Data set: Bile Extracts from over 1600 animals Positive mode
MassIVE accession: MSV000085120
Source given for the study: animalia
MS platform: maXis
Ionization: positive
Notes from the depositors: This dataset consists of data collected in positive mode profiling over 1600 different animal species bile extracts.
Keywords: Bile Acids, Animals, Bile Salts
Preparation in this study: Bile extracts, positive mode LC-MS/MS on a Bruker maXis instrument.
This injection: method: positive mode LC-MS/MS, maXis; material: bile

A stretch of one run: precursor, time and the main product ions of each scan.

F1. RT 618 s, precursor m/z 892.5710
    226.952 100
    158.962 33
    765.484 22
    824.542 21
    824.586 18
    642.515 15
    641.521 15
    216.924 14
    766.487 13
    352.897 12

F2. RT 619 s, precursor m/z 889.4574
    226.951 100
    158.963 52
    641.492 13
    765.503 12
    824.597 10
    410.868 9
    146.977 8
    825.578 8
    825.515 8
    420.883 7

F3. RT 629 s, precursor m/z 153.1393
    153.140 100
    111.093 10
    125.109 7
    96.086 6
    98.083 6

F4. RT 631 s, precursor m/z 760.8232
    226.951 100
    216.921 46
    158.967 22
    200.956 21
    218.923 18
    352.890 9
    336.932 9
    294.935 8
    354.870 8
    326.897 7

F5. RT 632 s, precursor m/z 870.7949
    226.953 100
    362.933 18
    158.966 13
    200.951 12
    430.916 11
    270.979 8
    216.922 7
    268.963 6
    566.900 5
    336.956 5

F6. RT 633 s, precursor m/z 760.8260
    226.952 100
    216.919 52
    158.965 34
    200.956 26
    352.900 24
    420.889 20
    362.919 15
    218.921 12
    294.942 10
    284.903 8

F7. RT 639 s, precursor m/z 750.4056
    709.380 100
    711.381 45
    710.379 33
    616.557 20
    712.384 11
    226.951 11
    270.972 8
    158.966 5
    617.558 5
    711.204 3

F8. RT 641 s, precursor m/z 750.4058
    709.380 100
    710.383 52
    711.379 50
    226.956 18
    712.394 13
    710.309 11
    709.223 8
    616.555 8
    216.925 7
    158.959 7

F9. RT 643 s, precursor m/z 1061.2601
    1059.250 100
    1061.261 90
    226.950 52
    362.926 19
    430.908 15
    158.969 14
    270.980 13
    515.892 10
    498.908 10
    420.888 9

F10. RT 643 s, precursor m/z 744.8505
    200.950 100
    336.926 39
    226.955 32
    270.981 29
    135.003 17
    158.967 12
    216.923 10
    268.949 7
    617.554 6
    269.994 5

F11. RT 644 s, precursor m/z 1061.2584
    1061.258 100
    1059.260 84
    226.953 48
    1059.149 15
    362.930 13
    243.945 13
    430.901 9
    447.913 9
    158.965 8
    299.063 7

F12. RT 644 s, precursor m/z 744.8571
    200.954 100
    270.977 47
    226.953 32
    336.925 24
    158.966 18
    135.007 13
    134.995 12
    336.871 8
    218.920 8
    268.967 7

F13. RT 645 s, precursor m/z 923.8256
    226.954 100
    158.962 21
    430.897 20
    200.954 18
    336.929 18
    243.942 14
    362.931 13
    294.930 12
    270.978 11
    447.893 11

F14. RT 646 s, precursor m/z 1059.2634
    1059.257 100
    226.950 28
    239.092 16
    299.061 15
    355.070 12
    430.914 9
    225.044 8
    356.073 7
    362.927 7
    357.060 6

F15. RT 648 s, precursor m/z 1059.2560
    1059.255 100
    226.951 27
    355.064 22
    239.093 19
    357.064 13
    299.063 10
    359.035 10
    356.070 8
    300.061 8
    430.904 7

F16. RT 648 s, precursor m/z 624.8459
    622.027 100
    226.954 28
    623.024 25
    158.969 21
    216.923 19
    540.001 10
    621.908 8
    393.963 7
    558.014 6
    200.955 5

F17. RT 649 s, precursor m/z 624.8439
    622.028 100
    226.953 30
    623.032 24
    216.925 23
    158.966 17
    200.953 16
    539.992 14
    558.021 10
    393.957 7
    311.289 6

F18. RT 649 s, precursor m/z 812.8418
    200.954 100
    226.953 48
    270.973 43
    184.074 30
    336.917 18
    404.915 17
    158.966 15
    336.874 13
    430.914 10
    472.901 10

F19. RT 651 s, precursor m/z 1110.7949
    226.950 100
    430.905 82
    362.927 49
    498.897 33
    566.887 30
    702.863 20
    431.920 17
    634.851 14
    270.974 11
    634.887 10

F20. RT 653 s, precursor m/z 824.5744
    226.953 100
    641.516 70
    765.490 37
    642.507 33
    824.571 30
    765.435 28
    216.923 23
    158.963 22
    639.507 19
    763.509 16

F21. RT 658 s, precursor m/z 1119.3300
    226.953 100
    158.966 26
    362.918 23
    430.913 20
    298.027 9
    294.941 9
    158.942 8
    352.906 8
    608.883 8
    336.922 8

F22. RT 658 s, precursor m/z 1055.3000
    226.951 100
    239.095 86
    355.070 65
    299.062 46
    359.027 33
    356.070 30
    167.056 27
    225.041 27
    357.062 23
    362.925 20

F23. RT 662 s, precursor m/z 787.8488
    226.954 100
    362.924 24
    184.072 24
    158.962 18
    243.938 16
    310.931 11
    244.979 10
    430.911 9
    244.943 9
    176.069 9

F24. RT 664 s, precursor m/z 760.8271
    226.952 100
    216.924 29
    218.922 21
    352.897 19
    200.953 19
    158.965 17
    270.979 12
    294.921 7
    227.956 7
    239.090 7

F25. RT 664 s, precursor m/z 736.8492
    226.951 100
    294.937 13
    362.931 12
    158.962 10
    270.975 10
    430.917 7
    200.961 6
    398.925 5
    243.952 5
    498.902 4

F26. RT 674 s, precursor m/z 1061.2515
    1061.252 100
    1059.253 93
    226.950 30
    362.921 12
    430.912 10
    299.068 8
    355.067 8
    356.065 6
    357.054 6
    359.032 6

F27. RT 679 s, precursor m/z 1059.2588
    1059.258 100
    226.950 38
    239.095 27
    167.057 16
    355.064 15
    430.910 15
    356.068 14
    299.062 13
    362.930 12
    359.011 11

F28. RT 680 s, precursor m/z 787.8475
    226.951 100
    243.937 38
    158.966 29
    362.910 14
    226.913 13
    312.042 12
    135.004 10
    312.006 8
    184.076 8
    309.988 8

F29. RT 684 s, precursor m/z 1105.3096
    226.953 100
    430.912 43
    566.899 19
    362.930 13
    294.944 13
    158.956 12
    200.953 12
    498.847 10
    566.815 10
    498.901 9

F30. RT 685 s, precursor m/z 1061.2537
    1061.252 100
    1059.243 91
    226.951 48
    430.917 21
    362.926 19
    447.895 13
    294.934 12
    355.067 11
    158.968 10
    1059.099 9

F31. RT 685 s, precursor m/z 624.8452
    622.028 100
    226.953 24
    539.990 18
    623.030 15
    200.954 14
    477.988 12
    158.964 12
    216.925 9
    135.001 8
    557.999 6

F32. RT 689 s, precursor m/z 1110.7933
    226.951 100
    430.911 92
    362.922 64
    566.892 35
    498.904 32
    294.935 19
    702.850 15
    634.862 13
    838.828 11
    158.958 11

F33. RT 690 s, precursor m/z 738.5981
    670.613 100
    671.610 39
    226.949 17
    672.628 12
    158.967 7
    362.913 5
    227.949 4
    670.414 3
    430.901 3
    673.624 3

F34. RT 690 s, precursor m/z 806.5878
    670.610 100
    671.613 36
    226.949 35
    184.074 16
    158.969 9
    362.923 8
    135.002 6
    672.623 6
    270.980 5
    670.462 4

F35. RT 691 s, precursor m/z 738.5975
    670.607 100
    671.616 57
    226.953 28
    672.616 19
    158.965 8
    265.959 6
    362.921 5
    670.456 5
    672.558 5
    430.914 5

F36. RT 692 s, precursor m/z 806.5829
    670.605 100
    671.618 60
    226.953 42
    184.074 32
    158.968 13
    672.620 11
    670.467 9
    185.066 5
    431.912 5
    670.387 5

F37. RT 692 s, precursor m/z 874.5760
    226.952 100
    158.965 46
    362.927 10
    670.614 10
    294.941 7
    227.940 6
    228.960 6
    270.974 6
    430.893 5
    184.078 5

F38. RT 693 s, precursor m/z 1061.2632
    1059.260 100
    1061.258 85
    226.950 44
    362.927 26
    430.914 13
    243.931 12
    437.190 11
    357.068 11
    1059.046 11
    447.902 11

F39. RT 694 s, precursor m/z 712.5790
    644.591 100
    645.596 28
    226.952 17
    158.960 12
    646.605 11
    243.942 9
    175.032 8
    643.515 7
    437.114 6
    261.933 5

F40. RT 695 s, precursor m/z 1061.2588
    1061.259 100
    1059.253 89
    226.949 34
    362.928 28
    447.908 21
    158.969 10
    294.937 10
    430.926 10
    566.905 7
    239.090 7

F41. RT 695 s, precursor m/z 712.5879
    644.601 100
    645.597 35
    226.934 13
    226.954 13
    135.009 9
    646.592 7
    158.972 6
    645.502 6
    213.115 4
    172.041 4

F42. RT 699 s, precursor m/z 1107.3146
    226.949 100
    430.909 57
    362.927 53
    702.871 33
    634.885 32
    566.888 26
    498.884 24
    294.938 23
    566.854 16
    158.971 9

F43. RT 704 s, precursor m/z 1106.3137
    226.951 100
    430.915 57
    362.924 42
    566.878 23
    498.909 20
    634.894 12
    498.858 11
    430.868 11
    838.858 10
    430.795 10

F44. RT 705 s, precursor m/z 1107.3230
    226.952 100
    430.913 76
    362.918 39
    498.897 26
    566.900 21
    566.868 17
    158.966 17
    498.867 16
    294.943 13
    634.866 13

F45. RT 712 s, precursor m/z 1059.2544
    1059.259 100
    226.951 40
    362.927 35
    498.904 14
    239.088 14
    651.870 13
    243.941 11
    447.868 11
    312.042 10
    379.915 10

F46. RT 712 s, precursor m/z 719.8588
    226.953 100
    158.965 38
    243.938 21
    176.066 18
    312.989 12
    200.951 12
    356.035 10
    167.048 9
    175.034 9
    311.022 8

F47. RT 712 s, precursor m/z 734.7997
    226.951 100
    158.965 32
    362.931 19
    430.927 11
    670.608 11
    227.954 9
    294.929 9
    200.947 7
    135.011 7
    430.894 6

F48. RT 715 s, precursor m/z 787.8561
    226.952 100
    158.966 29
    184.074 22
    243.941 21
    379.919 19
    362.920 17
    270.981 14
    200.953 11
    315.003 9
    310.940 9

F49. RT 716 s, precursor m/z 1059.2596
    1059.265 100
    226.954 61
    430.920 28
    362.929 27
    239.098 22
    447.896 19
    158.962 18
    299.061 18
    355.077 14
    583.884 13

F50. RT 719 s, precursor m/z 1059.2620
    226.949 100
    1059.254 93
    447.900 43
    430.909 29
    355.070 18
    362.918 16
    158.963 11
    312.053 11
    498.914 10
    299.057 10

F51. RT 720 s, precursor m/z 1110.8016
    430.914 100
    226.953 88
    498.898 53
    362.924 39
    566.885 30
    702.859 20
    634.877 18
    294.947 16
    158.965 13
    294.923 12

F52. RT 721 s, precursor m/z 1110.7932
    430.915 100
    226.952 88
    362.930 59
    498.895 42
    566.888 25
    362.894 23
    430.860 21
    294.937 17
    158.968 15
    634.878 14

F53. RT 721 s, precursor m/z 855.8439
    226.952 100
    243.941 30
    362.927 18
    447.913 14
    158.968 14
    226.903 14
    312.045 13
    311.929 12
    227.958 12
    430.908 11

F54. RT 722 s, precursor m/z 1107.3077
    226.951 100
    430.912 62
    362.927 32
    498.906 21
    566.886 21
    634.880 15
    702.871 10
    362.869 9
    270.975 8
    294.928 8

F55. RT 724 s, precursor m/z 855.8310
    226.953 100
    243.943 55
    158.965 38
    362.922 20
    184.074 14
    226.919 13
    362.883 13
    270.976 12
    135.009 11
    200.950 11

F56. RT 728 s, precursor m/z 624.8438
    622.028 100
    226.947 25
    200.951 24
    623.036 23
    216.924 21
    540.002 18
    158.967 17
    621.944 16
    415.970 11
    475.998 9

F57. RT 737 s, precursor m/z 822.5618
    639.494 100
    763.489 53
    641.509 46
    640.498 36
    765.499 28
    146.983 23
    764.490 21
    822.559 19
    642.513 15
    766.500 10

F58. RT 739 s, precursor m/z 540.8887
    200.954 100
    148.003 12
    226.951 11
    158.966 10
    483.231 9
    310.931 8
    174.954 7
    201.957 5
    146.984 5
    308.881 5

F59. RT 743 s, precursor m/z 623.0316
    540.006 100
    623.034 78
    477.989 42
    558.022 30
    455.985 27
    415.976 23
    475.991 23
    413.975 18
    393.973 18
    541.018 15

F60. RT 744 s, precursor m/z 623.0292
    623.032 100
    540.004 99
    477.993 45
    558.018 34
    475.991 28
    415.971 24
    455.985 23
    393.968 17
    413.977 16
    541.007 16
